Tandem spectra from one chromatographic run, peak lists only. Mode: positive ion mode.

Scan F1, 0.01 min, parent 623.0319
BEGIN PEAKS
623.0314 100
540.0021 84
477.9839 36
558.0143 32
475.9872 19
455.9791 17
393.9606 15
413.9674 15
415.9637 14
541.0065 11
351.9482 8
331.9392 8
289.9249 5
457.9747 5
353.9433 5
478.9838 4
END PEAKS

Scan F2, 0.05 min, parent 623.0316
BEGIN PEAKS
623.0312 100
540.0032 78
477.9832 30
558.0136 27
475.9884 17
393.9599 14
455.9796 12
413.9689 10
415.9627 9
541.0058 8
331.9390 7
351.9478 7
289.9247 4
353.9402 4
457.9778 4
END PEAKS

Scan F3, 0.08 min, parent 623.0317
BEGIN PEAKS
623.0311 100
540.0027 76
477.9835 28
558.0143 27
475.9876 17
393.9615 16
455.9799 14
415.9640 11
413.9676 10
541.0062 9
331.9398 8
351.9466 7
457.9773 5
289.9247 4
353.9433 4
END PEAKS

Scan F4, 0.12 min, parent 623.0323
BEGIN PEAKS
623.0322 100
540.0029 77
477.9834 29
558.0139 28
475.9869 17
455.9820 15
393.9601 14
415.9633 10
413.9685 9
541.0071 8
331.9373 5
353.9462 4
351.9464 4
457.9784 4
END PEAKS

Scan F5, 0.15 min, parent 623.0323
BEGIN PEAKS
623.0325 100
540.0027 76
477.9835 26
558.0137 25
475.9890 15
393.9596 14
455.9810 14
413.9684 10
415.9628 10
541.0071 8
331.9381 7
351.9486 5
353.9434 4
457.9763 4
END PEAKS

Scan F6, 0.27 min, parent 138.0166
BEGIN PEAKS
138.0171 100
92.0010 41
94.0177 34
110.0161 21
78.9910 11
95.9967 10
93.0075 9
77.9820 8
94.9610 6
125.0071 4
84.0308 4
86.9440 3
101.9527 3
95.0214 3
118.9921 3
123.9974 2
93.9907 2
END PEAKS

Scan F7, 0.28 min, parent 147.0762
BEGIN PEAKS
84.0307 100
83.9942 22
85.0340 10
60.9547 5
116.8664 4
73.9700 4
117.9307 3
85.9557 3
102.0075 3
99.9527 3
94.9614 3
132.9892 3
134.8828 3
70.0106 3
67.9953 2
END PEAKS

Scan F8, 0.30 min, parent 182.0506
BEGIN PEAKS
91.0058 100
136.0372 63
119.0072 53
123.0028 41
95.0018 36
107.0042 19
92.0098 7
147.0077 7
118.0230 6
120.0110 6
137.0403 4
105.0004 4
109.0207 4
96.0045 3
103.0083 3
117.0147 2
124.0057 2
134.8804 2
123.9507 2
121.0223 2
93.0100 2
165.0229 1
84.0306 1
76.9879 1
140.9780 1
135.0287 1
100.9599 1
116.8662 1
152.8958 1
108.0364 1
END PEAKS

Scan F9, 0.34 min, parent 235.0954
BEGIN PEAKS
110.0273 100
235.0954 47
98.9295 30
84.0305 25
146.0240 23
129.0614 19
150.9322 18
132.9193 17
134.9583 16
116.9429 15
70.0113 12
82.0017 12
162.0699 11
207.0981 10
92.9971 8
194.9709 7
148.9353 7
86.0466 7
111.0308 7
83.0109 6
154.0394 6
176.9593 6
217.0818 6
83.9933 6
128.0085 5
152.9708 5
80.9941 4
149.0353 4
166.9507 4
166.0290 4
142.9173 4
130.0105 4
137.0331 4
138.0267 4
168.9479 4
120.9981 3
END PEAKS

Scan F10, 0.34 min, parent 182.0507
BEGIN PEAKS
91.0060 100
119.0069 77
136.0369 77
123.0024 51
95.0019 38
107.0044 19
137.0405 13
147.0085 13
118.0235 11
92.0094 8
120.0116 6
98.9301 6
84.0317 5
94.0178 5
167.9485 5
124.0064 5
117.0140 4
180.0738 4
96.0049 4
165.0198 4
140.9774 4
104.9995 3
107.0285 3
103.0097 3
122.9618 3
109.0197 3
83.9955 2
108.0075 2
86.0455 2
136.9887 2
110.0276 2
153.1068 2
102.0134 2
67.9967 2
102.9228 2
120.0413 2
END PEAKS

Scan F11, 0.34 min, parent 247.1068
BEGIN PEAKS
83.9938 100
72.0271 40
183.0833 35
86.0464 29
129.0624 28
118.0436 25
102.0101 20
84.0319 20
70.0113 10
110.0263 10
138.0532 10
175.0874 10
186.8987 8
130.0612 6
136.0253 6
139.0511 5
84.9783 5
84.9973 5
155.0855 5
156.0445 4
158.0594 4
150.9341 4
184.0863 4
126.8833 3
140.0383 3
215.0886 3
104.9879 3
113.0286 3
173.0611 3
130.9232 3
87.0479 3
116.9451 3
176.0892 3
69.0161 3
168.8833 3
143.0773 3
END PEAKS

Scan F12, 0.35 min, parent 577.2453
BEGIN PEAKS
217.0559 100
244.0705 47
316.1358 30
262.0825 27
189.0569 26
227.0423 25
229.0931 24
187.0777 17
133.0214 16
215.0776 14
171.0442 13
72.0267 11
445.1844 11
201.0953 10
226.0580 9
145.0599 8
577.2461 8
129.0617 8
244.1039 8
288.1381 8
245.0719 7
218.0594 7
317.1383 6
199.0435 5
147.0399 5
446.1931 5
155.0455 5
86.0450 5
298.1257 4
361.1580 4
417.1894 4
127.0466 4
574.2716 4
387.1780 4
270.1210 4
261.1281 4
END PEAKS

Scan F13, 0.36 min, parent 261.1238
BEGIN PEAKS
86.0466 100
98.9285 98
84.0305 53
116.9430 46
130.0089 36
136.0362 28
200.9895 27
83.9945 23
148.0245 20
134.9580 19
182.9750 18
185.9646 15
129.0635 13
165.0208 12
70.0113 11
119.0077 11
123.0016 9
147.0398 9
102.0088 8
185.0641 8
132.0631 7
194.9882 7
130.0462 7
110.0275 7
152.9726 7
87.0504 7
147.0093 6
85.0329 6
197.0640 5
69.0154 5
167.9500 5
72.0272 5
166.0287 4
176.9745 4
95.0024 4
91.0069 4
END PEAKS

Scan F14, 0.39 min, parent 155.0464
BEGIN PEAKS
155.0472 100
70.0107 55
127.0466 47
78.9698 42
72.8842 35
90.8989 30
132.9193 25
150.9330 21
82.0152 20
108.9141 18
99.0444 17
70.9053 16
84.9902 12
100.8954 9
130.9243 8
63.9403 8
98.0136 8
83.0201 7
88.9036 5
97.0276 5
110.0271 5
128.0494 5
153.0331 5
85.9559 4
79.9716 4
112.0297 4
142.9193 4
148.9422 4
137.0324 3
END PEAKS

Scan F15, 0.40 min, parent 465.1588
BEGIN PEAKS
127.0463 100
175.0584 80
245.0540 75
134.0056 37
217.0558 30
189.0568 21
203.0571 21
104.0083 15
261.0690 14
148.0240 14
171.0444 14
263.0663 14
187.0767 14
227.0414 13
102.0093 12
233.0712 12
188.0442 8
247.1066 8
83.9942 7
246.0552 7
128.0504 6
129.0254 6
155.0463 6
199.0420 6
176.0591 5
72.0282 5
215.0780 4
129.0625 4
87.9902 4
130.0105 4
181.0327 4
201.0956 4
130.0280 4
185.0620 3
190.0621 3
186.0258 3
END PEAKS

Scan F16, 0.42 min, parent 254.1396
BEGIN PEAKS
195.0839 100
167.0848 29
125.0301 22
196.0871 12
98.0131 12
254.1393 8
98.9290 5
150.9331 5
70.0110 4
194.1001 4
132.9189 4
120.0384 4
116.9435 3
154.0385 3
122.0555 3
168.0887 2
84.0310 2
166.0993 1
153.0308 1
126.0340 1
136.0380 1
134.9570 1
142.9178 1
END PEAKS

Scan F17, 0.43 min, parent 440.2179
BEGIN PEAKS
440.2185 100
255.1228 44
175.0874 13
70.0111 11
140.0437 9
158.0581 9
256.1279 8
312.1501 6
237.1129 6
212.1130 6
213.0957 5
155.0473 5
266.0917 5
112.0425 5
398.1927 5
127.0478 4
423.1910 4
136.0368 4
115.0438 3
169.0283 3
145.0609 3
380.1829 3
272.1522 3
238.0977 2
141.0270 2
116.0279 2
100.0291 2
283.1199 2
83.9929 2
84.0311 2
185.0715 2
120.0415 2
209.0730 2
84.9807 2
322.1416 2
211.1271 2
END PEAKS

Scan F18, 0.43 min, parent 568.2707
BEGIN PEAKS
155.0461 100
244.1062 90
127.0461 67
568.2731 61
414.1876 56
511.2479 32
70.0116 28
217.0925 22
301.1344 21
254.1402 16
268.1078 16
512.2375 14
415.1909 14
147.0399 14
250.0966 13
227.0820 12
325.1339 11
422.1940 9
171.0429 9
228.0725 9
302.1318 8
128.0477 8
230.0956 7
251.0973 6
136.0332 6
187.0384 6
565.2227 6
189.0571 6
551.2397 6
245.1133 5
244.1424 5
143.0447 5
211.0782 5
286.1216 5
203.0714 5
455.2175 5
END PEAKS

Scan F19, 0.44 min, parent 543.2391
BEGIN PEAKS
187.0788 100
357.1644 86
155.0460 56
127.0458 53
171.0440 42
245.0893 42
244.1059 36
541.2559 28
358.1672 26
374.1914 18
302.1158 18
217.0929 17
387.1759 13
188.0797 13
143.0435 13
240.1109 13
129.0616 12
70.0112 10
86.0098 10
128.0508 9
141.0299 9
226.1297 9
394.2019 9
325.1371 9
187.0401 9
268.1058 8
226.0933 8
484.2355 7
284.1021 7
147.0405 7
145.0602 7
84.0296 6
204.1070 6
228.0776 6
523.2385 6
414.1954 6
END PEAKS

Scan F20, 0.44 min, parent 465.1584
BEGIN PEAKS
127.0466 100
245.0544 58
175.0584 58
134.0051 40
189.0579 28
217.0544 28
187.0778 21
104.0073 21
171.0448 18
203.0561 16
199.0429 14
83.9955 13
155.0466 13
227.0445 13
102.0085 12
148.0240 12
129.0274 12
176.0615 12
261.0681 12
246.0574 10
145.0597 9
263.0698 9
72.0278 9
233.0728 8
247.1042 8
128.0492 7
74.0078 7
173.0230 7
127.0059 6
136.0345 6
190.0602 6
129.0633 6
188.0446 6
87.9920 6
376.1025 5
204.0579 5
END PEAKS

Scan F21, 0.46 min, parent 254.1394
BEGIN PEAKS
195.0840 100
167.0848 27
125.0300 22
254.1396 10
196.0881 10
98.0131 9
150.9329 7
194.1001 5
98.9284 5
132.9191 4
154.0386 3
122.0552 3
70.0116 3
168.0877 2
116.9429 2
166.1009 2
110.0275 2
84.0309 2
142.9155 2
134.9570 2
210.9452 2
148.9357 1
237.1136 1
173.9519 1
197.0953 1
111.0299 1
126.0324 1
97.0288 1
120.0410 1
192.9315 1
155.9411 1
179.1076 1
194.9694 1
END PEAKS

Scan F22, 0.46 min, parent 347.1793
BEGIN PEAKS
86.0470 100
217.0555 58
130.0094 54
120.0381 49
175.0371 49
200.0274 46
129.0624 36
216.0722 32
173.0958 29
183.0822 28
175.0857 26
166.0535 25
84.0312 22
136.0016 22
110.0270 21
154.0167 20
199.0424 20
143.0780 19
345.2140 18
141.0647 18
83.9941 17
228.1076 15
171.0473 14
157.0246 14
138.0522 14
234.0854 13
127.0478 12
130.0456 12
194.0483 11
201.0278 11
288.0500 11
70.0111 10
155.0833 10
192.9326 10
102.0095 10
87.0069 10
END PEAKS

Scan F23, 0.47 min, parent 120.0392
BEGIN PEAKS
103.0089 100
91.0058 64
76.9863 24
104.0132 20
105.0003 15
120.0399 14
80.9817 12
101.9992 12
118.0249 9
95.0019 6
79.9974 5
105.9930 5
96.9563 5
94.0235 4
64.9824 4
77.9955 4
93.0096 4
END PEAKS

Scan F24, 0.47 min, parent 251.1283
BEGIN PEAKS
195.0841 100
110.0269 53
167.0851 25
125.0303 22
178.1019 14
251.1295 11
120.0380 10
98.0129 8
150.9334 8
192.9321 6
148.9361 6
132.9176 6
84.0305 6
166.0273 6
82.0012 5
210.9443 5
111.0288 4
122.0564 4
70.0094 4
98.9271 3
194.0978 3
83.0086 3
116.9436 3
92.9973 3
86.0475 3
179.1036 3
186.9034 3
166.9504 2
234.0980 2
95.0113 2
150.0528 2
233.1118 2
112.0422 2
223.1296 2
129.0645 2
142.9156 2
END PEAKS

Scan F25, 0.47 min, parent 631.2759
BEGIN PEAKS
263.0852 100
631.2754 42
166.0196 17
199.0796 16
264.0908 12
369.1670 12
567.2756 8
240.1106 7
166.0532 6
374.1274 6
120.0382 5
444.2031 5
265.0837 5
129.0612 5
385.0762 4
274.1216 3
351.1513 3
222.0970 3
613.2747 3
466.2257 3
181.0668 3
187.0780 3
136.0397 3
233.0670 3
568.2791 2
629.2988 2
484.2275 2
209.0662 2
143.0827 2
217.0518 2
370.1642 2
159.0396 2
210.0224 2
549.2706 2
268.1079 2
592.1241 2
END PEAKS

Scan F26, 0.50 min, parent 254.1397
BEGIN PEAKS
195.0837 100
167.0855 31
125.0296 21
132.9184 19
98.9284 18
150.9324 17
98.0142 12
197.0992 11
196.0879 10
254.1396 9
169.1010 8
84.0313 7
142.9166 7
148.9355 6
116.9431 6
110.0263 5
210.9456 5
70.0113 5
194.9716 4
168.0881 4
155.9386 4
134.9588 4
173.9538 4
194.1009 4
120.0374 3
192.9332 3
154.0405 3
136.0374 2
176.9573 2
127.0457 2
111.9406 2
152.0695 2
170.9253 2
130.9224 2
237.1111 2
129.0608 2
END PEAKS

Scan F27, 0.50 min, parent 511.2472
BEGIN PEAKS
127.0461 100
155.0461 80
187.0780 50
357.1647 34
511.2458 33
454.2231 22
70.0106 16
268.1096 15
244.1070 14
325.1339 14
128.0501 10
358.1678 8
129.0616 8
156.0494 8
171.0429 6
250.0966 6
455.2271 5
143.0442 4
493.2386 4
188.0810 4
422.1990 3
245.1095 3
211.0821 3
326.1393 3
228.0744 3
269.1123 3
222.0955 3
251.0992 2
120.0409 2
167.0472 2
383.1833 2
166.0551 2
230.1203 2
456.2087 2
227.0750 2
242.1246 2
END PEAKS

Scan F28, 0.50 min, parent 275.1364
BEGIN PEAKS
136.0372 100
187.0778 63
129.0616 34
91.0056 24
70.0109 20
119.0076 18
150.9329 17
132.9182 14
98.9290 13
258.1350 12
84.0305 12
191.9421 12
112.0431 10
194.9700 10
116.9431 8
137.0389 7
176.9579 7
86.0472 7
173.0969 7
241.1052 6
209.9563 6
83.9940 6
155.9382 6
173.9557 5
110.0274 5
130.0108 4
134.9577 4
157.0750 4
143.0842 4
212.9830 4
226.0989 4
268.1230 3
181.0664 3
199.0831 3
148.0234 3
127.0488 3
END PEAKS

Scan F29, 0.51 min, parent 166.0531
BEGIN PEAKS
120.0390 100
103.0086 82
121.0422 10
104.0122 9
91.0056 9
93.0215 6
79.0027 5
104.9999 5
119.0301 2
118.0230 2
107.0043 2
95.0022 2
101.9998 1
76.9862 1
END PEAKS

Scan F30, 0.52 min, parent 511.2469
BEGIN PEAKS
127.0463 100
155.0462 82
187.0777 54
511.2473 37
357.1649 37
268.1089 24
454.2218 23
325.1334 16
70.0107 13
244.1069 12
171.0438 9
358.1667 8
455.2242 8
250.0974 7
188.0807 7
128.0505 7
326.1399 6
129.0613 6
422.1945 4
493.2362 4
156.0502 4
228.0726 4
211.0818 4
269.1105 4
143.0441 4
297.1370 3
242.1265 3
86.0111 3
142.0136 2
222.0994 2
286.1218 2
167.0484 2
240.1096 2
166.0527 2
445.2328 2
245.1064 2
END PEAKS

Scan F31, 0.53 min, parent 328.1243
BEGIN PEAKS
120.0382 100
127.0465 97
132.0420 96
264.1026 89
155.0465 81
292.0988 72
110.0271 62
70.0108 50
129.0616 42
84.0307 37
173.0607 31
310.1116 29
192.9302 29
166.0530 28
210.9457 27
162.0581 25
227.0891 24
265.1065 23
246.0922 23
144.0435 22
178.0541 22
169.0994 21
96.9811 19
130.0255 19
143.0218 17
161.0348 17
103.0101 17
202.0576 17
98.9287 16
156.0444 16
251.9523 15
86.0094 15
91.0064 14
149.0247 14
126.9995 14
113.0272 13
END PEAKS

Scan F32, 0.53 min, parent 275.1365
BEGIN PEAKS
136.0376 100
187.0779 79
129.0624 76
98.9297 51
132.9196 47
150.9330 44
191.9421 41
258.1336 40
70.0105 33
84.0298 32
130.0097 32
119.0067 30
91.0061 30
195.0590 26
112.0442 21
86.0480 20
83.9940 20
199.0786 18
110.0276 17
157.0733 14
241.1057 14
116.9418 14
209.9566 14
147.0061 13
188.0827 13
166.0288 13
155.9401 12
194.9757 11
168.9437 11
134.9585 11
173.9528 11
186.0912 10
140.0440 10
175.0878 10
147.0738 10
173.9275 10
END PEAKS

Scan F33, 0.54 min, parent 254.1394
BEGIN PEAKS
195.0842 100
167.0853 27
150.9329 26
98.9288 25
125.0305 21
132.9199 18
148.9349 9
98.0130 9
116.9441 8
84.0303 7
254.1393 7
110.0274 7
194.1001 7
70.0116 7
155.9375 6
142.9159 6
194.9733 6
168.9474 5
129.0636 5
166.9524 5
210.9438 5
196.0856 5
134.9558 4
120.0384 4
176.9582 4
197.0980 4
173.9521 4
169.1041 3
149.9256 3
168.0875 3
188.8960 3
130.9237 3
143.0454 3
97.0300 3
127.0467 3
83.9943 2
END PEAKS

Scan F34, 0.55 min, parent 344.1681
BEGIN PEAKS
116.0280 100
227.0785 48
201.0956 43
102.0087 24
72.0271 23
83.9942 12
229.0936 11
70.0103 10
129.0629 10
181.0665 8
86.0471 7
104.9876 6
156.0675 6
202.0974 5
163.0407 5
228.0822 5
84.0309 5
147.0781 5
117.0304 4
98.9283 4
175.0875 4
209.0616 3
183.0842 3
110.0263 3
173.0620 3
143.0815 3
112.0439 3
229.1297 2
244.1152 2
86.0103 2
155.0804 2
157.0682 2
245.0884 2
143.0467 2
73.0301 2
127.0455 2
END PEAKS

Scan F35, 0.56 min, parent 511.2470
BEGIN PEAKS
127.0462 100
155.0470 87
187.0785 54
357.1644 32
454.2286 22
511.2437 22
268.1100 20
244.1060 19
70.0103 16
325.1357 14
128.0497 12
358.1673 12
171.0446 9
129.0626 9
156.0506 7
455.2155 6
228.0741 6
326.1360 6
297.1379 6
250.0977 6
86.0095 6
203.0756 5
143.0461 5
222.1004 4
83.9942 4
188.0805 4
339.1506 4
195.0619 4
243.1241 4
120.0378 4
201.0959 3
110.0264 3
147.0410 3
166.0553 3
242.1320 3
167.0537 3
END PEAKS

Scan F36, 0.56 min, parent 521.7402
BEGIN PEAKS
143.0806 100
386.1952 54
242.0907 40
145.0595 29
307.1449 23
145.0113 21
275.1215 20
171.0808 18
355.6503 18
126.9974 18
84.9793 17
86.0467 16
171.0433 16
387.1948 16
163.0361 15
272.1025 14
435.2123 12
216.1062 10
96.9824 10
273.1350 9
436.6861 8
144.0825 8
201.0982 8
114.9971 7
167.0496 6
337.0931 6
341.2084 6
356.1539 6
185.0641 6
90.9907 6
425.2133 5
276.1402 5
129.0633 5
175.0835 5
299.1492 5
226.0639 5
END PEAKS

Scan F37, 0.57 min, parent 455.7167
BEGIN PEAKS
244.1063 100
147.0394 34
400.1833 23
227.0780 21
343.1588 17
70.0106 17
130.0102 16
155.0456 16
382.6817 15
127.0449 14
372.1895 14
249.1030 13
285.1384 13
187.0770 12
226.0957 11
454.1917 11
228.1122 10
115.0434 10
334.1446 10
245.1150 9
453.1840 9
110.0272 9
325.1425 8
187.0411 8
315.1590 8
240.1120 7
414.1909 7
197.0683 7
320.1476 7
301.1346 7
83.9953 7
129.0619 7
268.1099 7
355.1636 7
383.1610 6
235.1051 6
END PEAKS

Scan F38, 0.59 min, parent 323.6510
BEGIN PEAKS
244.1431 100
147.0767 55
155.0463 46
283.0403 45
83.9942 43
129.0623 37
315.1862 31
84.0310 30
104.0061 30
130.0461 28
102.0081 25
127.0453 23
169.0645 22
173.0598 22
86.0465 20
226.1306 19
175.0885 18
143.0787 18
245.1435 17
141.0650 16
175.0573 16
186.0925 15
265.0306 15
156.0435 14
301.0523 14
284.0430 14
174.1004 13
70.0104 13
110.0272 13
136.0395 11
187.0433 11
120.0401 11
227.0913 10
167.0483 10
309.1396 10
173.0955 9
END PEAKS

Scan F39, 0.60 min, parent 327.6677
BEGIN PEAKS
110.0274 100
84.0305 57
227.0899 47
264.1010 37
129.0632 30
292.1010 29
155.0481 28
127.0458 23
86.0465 23
310.1111 22
132.0427 18
251.9523 17
209.0723 14
120.0395 14
173.0586 12
192.9335 12
210.9437 12
166.0536 11
178.0547 11
70.0121 11
246.0892 10
156.0436 10
228.0909 10
111.0317 8
161.0359 8
283.0408 8
158.0583 8
226.1302 7
136.0375 7
186.8981 7
143.0796 6
143.0191 6
183.1175 6
293.1007 6
272.1369 6
169.0252 6
END PEAKS

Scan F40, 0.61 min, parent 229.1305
BEGIN PEAKS
70.0108 100
181.0666 30
84.0304 20
125.0306 14
110.0279 14
83.9947 10
186.8959 9
150.9323 9
91.0056 7
182.0695 7
169.0746 6
98.0137 5
END PEAKS

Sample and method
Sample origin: Akkermansia muciniphila
Instrument: impact HD
Sample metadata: extract: 50% methanol-water; time: 48 h; strain: ATCC BAA-835; setting: anaerobic; treatment: coffee extract; medium: diluted BHI
Project: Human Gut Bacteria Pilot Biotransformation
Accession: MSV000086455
